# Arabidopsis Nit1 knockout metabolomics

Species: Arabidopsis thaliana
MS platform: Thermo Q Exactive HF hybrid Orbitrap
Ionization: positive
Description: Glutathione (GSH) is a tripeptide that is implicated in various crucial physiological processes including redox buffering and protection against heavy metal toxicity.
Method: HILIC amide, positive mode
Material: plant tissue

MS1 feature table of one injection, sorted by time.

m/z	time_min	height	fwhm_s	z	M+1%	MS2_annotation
100.076	0.82	1.0e7	56	-	-
536.166	0.87	2.8e7	2	1	50
663.454	0.87	1.3e7	2	1	47	C42H64O4P+
376.306	0.89	1.3e7	2	1	22
364.270	0.90	3.4e7	2	1	20
347.243	0.90	1.4e7	2	1	19
228.196	0.95	9.5e6	2	1	14
226.180	0.95	2.1e7	2	1	14	C13H24NO2+
205.097	0.99	1.4e7	2	1	12	C11H13N2O2+
191.082	0.99	1.6e7	2	1	10
163.133	1.02	3.0e7	2	1	9
234.098	1.04	3.6e8	2	1	10	C10H20NOS2+
228.196	1.04	2.9e7	2	1	13	C13H26NO2+
171.149	1.05	4.7e7	2	1	9
149.117	1.05	2.4e7	1	1	12
220.083	1.05	1.1e8	2	1	9
206.067	1.08	3.7e7	2	1	7
202.126	1.08	4.6e8	2	1	11
251.185	1.08	2.7e7	3	1	13
192.051	1.09	2.0e8	2	1	7
341.280	1.11	1.9e7	2	1	21	CUDA (internal standard), C19H36N2O3 [M+H]+
178.036	1.11	8.0e8	3	1	6
114.037	1.11	1.9e8	3	1	6
188.110	1.11	1.3e8	2	1	9
119.053	1.11	1.8e7	2	1	5	C5H11OS+
355.064	1.11	1.4e7	2	1	13
191.110	1.13	1.3e7	3	-	-	C9H19O2S+
174.095	1.15	6.0e7	2	1	8	C8H16NOS+
121.086	1.16	3.3e7	2	-	-
193.144	1.16	2.0e7	2	1	9	C9H21O4+
204.144	1.16	1.5e7	2	1	7
160.079	1.19	5.0e8	2	1	8	C7H14NOS+
148.059	1.21	3.2e7	2	-	-
129.037	1.22	5.9e7	2	1	7	C6H9OS+
98.060	1.22	4.8e7	1	1	5	C5H8NO+
168.046	1.22	9.6e6	3	1	4
146.063	1.23	2.3e9	3	1	7	C6H12NOS+
163.090	1.23	4.6e7	3	1	7
101.042	1.23	3.4e7	3	1	5
147.063	1.23	1.5e7	3	-	-
291.120	1.23	1.3e7	2	1	13	C12H23N2O2S2+
100.076	1.24	1.1e8	3	1	5
61.011	1.24	9.6e6	2	-	-
132.048	1.25	7.2e7	3	1	6
205.097	1.26	1.5e7	2	1	12	C11H13N2O2+
244.191	1.28	1.9e8	2	1	14	C13H26NO3+
226.180	1.28	1.1e8	2	1	13	C13H24NO2+
117.102	1.29	3.0e7	2	1	4
764.531	1.29	1.3e7	2	1	46
114.091	1.31	2.5e8	2	1	7
230.175	1.32	3.1e7	2	1	13	C12H24NO3+
212.165	1.32	2.2e7	2	1	12
336.108	1.35	6.3e7	2	1	17
353.135	1.35	2.3e7	2	1	18	C16H21N2O7+
268.013	1.35	2.0e7	2	-	-
193.126	1.35	1.3e7	1	-	-	C9H21O2S+
170.118	1.36	3.7e7	2	1	10	C9H16NO2+
323.124	1.36	2.6e7	1	1	16	C15H19N2O6+
210.008	1.36	2.5e7	2	1	5
188.128	1.36	2.0e7	2	1	10	C9H18NO3+
306.098	1.36	1.4e7	1	1	15	C15H16NO6+
160.076	1.36	1.3e7	2	1	11	C10H10NO+
162.041	1.36	1.0e7	1	-	-	C6H12NS2+
294.029	1.36	9.5e6	2	-	-
265.104	1.37	4.2e7	2	1	10	C10H21N2O2S2+
575.176	1.38	3.4e7	2	1	30	C28H31O13+
195.123	1.39	4.8e7	2	1	9
369.118	1.39	4.0e7	2	1	19	C17H21O9+
221.092	1.42	1.1e7	2	1	12	C11H13N2O3+
89.071	1.43	1.2e7	2	1	3
151.097	1.44	3.1e7	2	1	6
168.123	1.44	1.3e7	2	1	7
191.082	1.44	1.1e7	2	1	10	C10H11N2O2+
116.053	1.46	1.2e7	1	1	8	C5H10NS+
116.053	1.47	1.8e7	2	1	5	C5H10NS+
180.051	1.47	1.6e7	3	1	6	C6H14NOS2+
220.137	1.49	1.5e7	4	1	10	C10H22NO2S+
123.055	1.50	8.3e7	2	1	6
100.076	1.61	1.0e7	35	-	-
144.982	1.62	4.8e7	2	1	4
186.222	1.64	9.6e7	3	1	13	C12H28N+
137.063	1.89	9.7e6	3	1	6	C5H13O2S+
239.092	1.97	2.0e7	5	1	13	C12H15O5+
436.182	2.01	2.3e8	7	1	20
457.111	2.01	1.5e7	7	1	21
441.137	2.01	1.4e7	8	1	21
192.066	2.07	4.0e7	4	1	10
207.138	2.11	4.5e7	6	1	14	C13H19O2+
225.149	2.11	2.1e7	6	1	13	C13H21O3+
302.124	2.11	3.2e7	5	1	13	C13H20NO7+
404.228	2.11	3.2e7	6	1	21	C19H34NO8+
237.112	2.11	3.0e7	6	1	13	C13H17O4+
141.004	2.11	2.6e7	7	1	3
285.097	2.11	9.5e6	5	1	13
130.159	2.16	1.5e8	3	1	0
191.143	2.16	3.3e7	6	-	-
371.207	2.16	2.7e7	5	-	-
209.154	2.16	2.7e7	6	1	14
133.101	2.16	1.9e7	5	-	-	C10H13+
131.162	2.16	1.3e7	3	1	4
